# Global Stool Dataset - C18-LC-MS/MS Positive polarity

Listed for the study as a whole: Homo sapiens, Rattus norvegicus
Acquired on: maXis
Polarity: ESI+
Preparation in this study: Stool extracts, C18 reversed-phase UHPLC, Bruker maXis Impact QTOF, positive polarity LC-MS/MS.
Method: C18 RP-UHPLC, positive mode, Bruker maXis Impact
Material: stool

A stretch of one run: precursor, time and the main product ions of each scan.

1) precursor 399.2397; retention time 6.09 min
107.0527 27
108.0842 23
150.0952 16
166.0895 4
168.1067 100
169.1091 8
233.1705 4
274.1516 12
275.1819 9
293.1933 11

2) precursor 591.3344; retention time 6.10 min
299.1469 41
300.1478 7
345.1892 4
406.2218 4
464.2304 4
466.2462 100
467.2485 33
468.2552 8
470.2791 4
591.3333 23

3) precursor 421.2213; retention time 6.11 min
151.0867 15
168.1069 16
180.1054 23
185.1290 12
262.1832 11
295.1519 30
296.1526 21
300.1913 12
343.1655 15
421.2182 100

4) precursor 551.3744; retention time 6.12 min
299.1830 15
300.1907 30
301.1992 66
302.2019 13
425.2765 6
426.2873 100
427.2906 27
428.2927 4
549.3592 7
551.3751 63

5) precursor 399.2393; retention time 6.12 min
107.0524 29
108.0838 20
150.0947 18
168.1065 100
169.1087 9
214.1280 5
233.1719 5
274.1508 13
275.1794 9
293.1934 15

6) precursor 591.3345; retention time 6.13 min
180.1063 6
299.1466 40
300.1485 9
343.1461 4
345.1883 5
466.2456 100
467.2492 29
468.2534 5
470.2763 8
591.3342 24

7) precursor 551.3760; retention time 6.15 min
299.1835 18
300.1917 42
301.1994 83
302.2022 17
424.2698 5
425.2774 7
426.2878 100
427.2900 30
549.3604 7
551.3749 43

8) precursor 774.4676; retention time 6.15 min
180.1055 43
345.1929 15
357.1898 67
358.1948 18
470.2740 10
482.2769 26
649.3758 74
650.3892 26
651.3884 9
774.4631 100

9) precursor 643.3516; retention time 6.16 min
150.0960 22
168.1054 21
180.1069 100
275.1806 31
293.1974 25
303.1805 34
305.1951 20
432.2268 21
500.2513 41
643.3499 29

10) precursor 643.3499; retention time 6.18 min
168.1052 53
180.1063 89
275.1813 83
291.1726 80
293.1946 69
303.1785 100
331.1758 60
500.2549 76
518.2628 47
643.3498 85

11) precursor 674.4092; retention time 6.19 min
168.1047 7
180.1057 30
181.1089 6
206.0903 10
257.1359 100
258.1375 11
293.1899 6
303.1785 32
382.2211 9
674.4142 28

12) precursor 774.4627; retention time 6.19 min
126.0944 23
155.0743 52
180.1071 99
303.1770 19
357.1888 74
470.2743 20
482.2826 37
649.3777 42
650.3801 22
774.4688 100

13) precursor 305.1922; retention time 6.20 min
95.0902 18
121.0948 37
122.1027 29
133.1039 18
138.0955 34
164.0742 33
164.1139 27
180.1059 100
181.1105 28
182.1210 66

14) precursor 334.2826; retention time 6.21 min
91.0556 41
149.1320 26
179.0729 23
180.0997 21
215.0844 19
221.1465 21
234.2255 18
242.2155 100
243.2229 45
334.2805 58

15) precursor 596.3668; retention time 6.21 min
166.0894 14
168.1045 15
180.1058 31
303.1738 14
345.1884 79
346.1970 30
347.1656 14
470.2762 100
471.2814 31
596.3681 32

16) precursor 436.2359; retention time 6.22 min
126.0949 25
130.0688 100
144.0474 45
166.0889 44
168.1052 16
180.1050 25
196.1048 17
199.1203 18
291.1783 31
311.1500 22

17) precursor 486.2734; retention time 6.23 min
147.1248 19
168.1035 32
180.1045 75
253.1483 100
254.1510 34
315.1771 38
346.1600 29
361.1811 54
430.3481 28
486.2718 74

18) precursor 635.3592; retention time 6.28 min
148.0790 12
166.0878 10
180.1055 32
202.0886 16
204.0663 12
206.0836 11
327.1751 20
331.1717 100
332.1756 24
635.3595 20

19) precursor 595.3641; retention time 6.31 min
166.0909 16
168.1074 12
180.1066 41
343.1664 9
344.1817 18
345.1909 67
346.1947 28
470.2797 100
471.2789 43
595.3641 57

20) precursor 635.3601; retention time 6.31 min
180.1062 32
202.0880 45
206.0821 17
327.1802 17
331.1727 100
332.1703 23
343.1742 13
347.1709 15
633.3419 13
635.3643 23

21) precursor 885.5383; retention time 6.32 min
180.1070 29
343.1727 51
468.2671 45
469.2650 22
591.3339 28
593.3539 41
760.4532 37
761.4409 29
883.5138 31
885.5361 100

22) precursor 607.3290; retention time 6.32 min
126.0959 7
180.1069 57
194.1260 7
287.1426 10
301.1623 100
302.1658 23
305.1527 9
305.1952 7
480.1414 9
481.1477 8

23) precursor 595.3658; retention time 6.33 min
168.1057 12
180.1071 53
344.1805 12
345.1891 100
346.1937 21
470.2775 99
471.2844 36
472.2747 11
536.1682 11
595.3676 81

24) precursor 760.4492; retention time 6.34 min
180.1067 9
331.1809 3
343.1742 100
344.1766 23
345.1808 7
456.2655 6
457.2623 4
468.2622 33
469.2663 12
760.4474 27

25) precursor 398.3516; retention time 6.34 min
107.0532 11
108.0824 11
168.1061 13
171.1200 5
180.1046 9
208.1307 5
215.1099 5
272.1368 8
275.1510 5
398.3522 100

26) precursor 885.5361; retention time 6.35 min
180.1075 29
343.1727 23
456.2656 12
468.2616 56
469.2631 16
593.3484 67
594.3496 18
760.4496 40
761.4484 12
885.5389 100

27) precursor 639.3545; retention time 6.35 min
168.0695 4
180.1068 100
181.1099 12
182.1123 2
305.1935 5
345.1889 2
347.1702 43
348.1729 10
470.2777 6
471.2831 3

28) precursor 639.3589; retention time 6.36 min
166.0904 1
168.0704 6
180.1073 100
181.1102 12
305.1940 4
345.1897 2
347.1709 34
348.1742 9
470.2783 8
471.2820 3

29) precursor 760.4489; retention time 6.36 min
180.1076 6
343.1758 100
344.1758 23
345.1843 4
456.2542 4
468.2613 31
469.2714 12
470.2649 5
472.2711 6
760.4470 31

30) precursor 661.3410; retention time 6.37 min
148.0756 15
180.1070 17
202.0896 35
315.1771 36
316.1767 16
327.1816 25
328.1789 14
357.1535 100
358.1562 25
661.3420 33

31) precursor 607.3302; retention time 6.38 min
148.0793 33
166.0910 100
168.1057 37
180.1063 52
291.1762 26
293.1924 32
301.1634 37
315.0588 59
316.0645 14
480.1489 12

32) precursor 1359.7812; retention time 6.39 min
155.0742 40
201.1684 30
235.1380 39
391.3105 29
419.3032 34
437.3155 100
438.3200 39
453.3099 26
455.3257 65
481.3062 43

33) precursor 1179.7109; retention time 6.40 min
155.0734 77
235.1349 48
391.3112 30
435.3045 37
437.3165 68
451.2978 32
453.3119 40
455.3261 100
456.3277 53
481.3043 36

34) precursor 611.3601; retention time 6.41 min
148.0774 10
150.0943 34
166.0901 31
168.1060 69
180.1062 100
181.1087 14
275.1814 37
276.1859 13
293.1932 53
294.1960 14

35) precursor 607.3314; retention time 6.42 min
148.0787 35
150.0938 16
166.0903 100
168.1058 49
180.1070 22
273.1638 20
275.1804 13
291.1784 28
293.1923 36
315.0565 20

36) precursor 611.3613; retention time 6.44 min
108.0833 9
150.0950 37
166.0891 15
168.1062 100
169.1086 12
180.1059 59
275.1822 36
276.1858 9
293.1934 66
294.1965 13

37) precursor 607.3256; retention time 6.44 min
148.0793 36
150.0958 41
166.0899 88
168.1052 100
180.1062 21
275.1815 47
291.1772 23
293.1935 88
301.1618 55
315.0581 16

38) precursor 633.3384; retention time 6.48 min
148.0788 14
180.1051 31
202.0908 24
297.1641 24
298.1719 15
315.1767 100
331.1712 15
343.1813 20
344.1728 15
633.3439 44

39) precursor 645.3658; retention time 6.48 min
168.1030 10
180.1050 100
181.1089 19
206.0882 12
293.1967 8
303.1747 17
305.1962 10
351.2367 17
460.2510 8
518.2593 8

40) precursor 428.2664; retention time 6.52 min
122.0640 4
124.0801 8
135.1102 4
136.1156 100
137.1191 15
150.0568 11
161.1353 4
180.1020 5
259.1877 32
303.1770 27

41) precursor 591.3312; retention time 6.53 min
180.1064 100
181.1119 18
257.1661 17
297.1721 16
299.1765 14
301.1670 31
344.1786 17
345.1880 27
347.1678 17
470.2787 53

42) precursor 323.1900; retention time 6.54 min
121.1076 19
134.0986 11
145.1060 19
161.0944 10
162.0975 12
166.0884 12
179.1490 16
180.1040 19
212.1069 11
323.1906 100

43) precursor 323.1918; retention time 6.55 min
108.0846 16
119.0873 26
121.1005 16
126.0959 20
127.1130 18
150.0987 16
180.1044 50
181.1247 19
277.1668 18
323.1900 100

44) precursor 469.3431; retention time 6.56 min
119.0893 59
133.1044 50
147.1205 48
159.1207 77
175.1508 55
180.1057 100
185.1349 80
187.1527 58
201.1676 67
405.3224 54

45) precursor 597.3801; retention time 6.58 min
166.0910 14
168.1067 13
180.1061 100
181.1091 11
305.1928 57
345.1915 28
430.2783 38
470.2782 31
471.2761 14
595.3673 18

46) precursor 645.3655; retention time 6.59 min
126.0928 9
166.0895 12
168.1026 8
180.1064 100
181.1077 17
271.1457 7
303.1839 19
305.1929 15
310.1428 8
342.2233 8

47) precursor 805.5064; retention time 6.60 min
148.1151 19
165.1431 9
180.1064 100
181.1088 11
209.1329 28
305.1940 41
388.2309 19
501.3207 16
513.3195 67
514.3230 20

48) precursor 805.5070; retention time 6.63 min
148.1158 26
180.1056 100
181.1071 15
209.1321 32
305.1924 58
306.1938 11
388.2335 30
501.3199 14
513.3214 100
514.3239 22

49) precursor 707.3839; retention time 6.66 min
180.1062 79
397.1809 13
439.1977 15
457.2049 18
470.2770 20
522.2733 19
564.2885 15
582.2913 41
595.3743 18
707.3837 100

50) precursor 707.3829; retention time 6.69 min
168.1053 19
180.1062 46
368.2057 17
383.2449 16
470.2811 27
564.2955 18
582.2897 24
583.2909 23
595.3556 17
707.3839 100

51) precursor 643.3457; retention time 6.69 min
138.0948 16
147.0483 14
155.0749 18
166.0902 18
168.1058 16
180.1056 100
181.1119 24
303.1784 35
433.2084 22
461.2472 19

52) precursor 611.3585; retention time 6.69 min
168.1038 34
180.1062 100
181.1099 22
287.1484 24
293.1893 23
305.1575 19
361.1867 16
484.2543 36
485.2650 29
486.2667 23

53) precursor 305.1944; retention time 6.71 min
126.0933 13
147.1201 15
148.0800 15
160.1150 13
162.0946 19
180.1074 100
214.1144 18
223.0726 13
226.0576 13
246.1722 17

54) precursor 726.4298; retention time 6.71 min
136.1150 5
180.1063 58
181.1104 8
305.1966 7
309.1535 100
310.1555 18
311.1521 6
422.2429 9
434.2406 13
435.2425 5

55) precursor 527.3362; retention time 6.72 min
180.1065 10
328.2111 17
342.2266 100
343.2298 20
384.2394 23
385.2402 8
402.2476 25
440.2669 8
467.3111 22
527.3392 36

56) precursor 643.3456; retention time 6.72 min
155.0721 14
168.1050 22
180.1065 100
303.1793 26
331.1643 15
429.1763 23
433.2053 14
516.2515 51
517.2431 28
518.2642 15

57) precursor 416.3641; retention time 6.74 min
145.1054 6
147.1200 5
161.1359 25
162.1399 5
255.2171 19
273.2276 29
274.2328 5
398.3523 23
399.3572 5
416.3645 100

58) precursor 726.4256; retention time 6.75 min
136.1165 22
168.1065 21
180.1061 94
181.1115 18
206.0949 14
293.2054 17
309.1535 100
310.1514 48
434.2439 27
435.2446 12

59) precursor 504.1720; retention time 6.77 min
159.1244 22
183.1198 17
215.1400 25
347.2494 20
398.1411 22
399.1377 18
424.1581 23
482.1758 18
502.2961 18
504.1692 100

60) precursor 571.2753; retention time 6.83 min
120.0861 26
126.0951 30
155.0750 30
165.1008 28
180.1061 100
249.1088 33
261.1027 27
293.1364 25
411.1623 31
532.3890 29
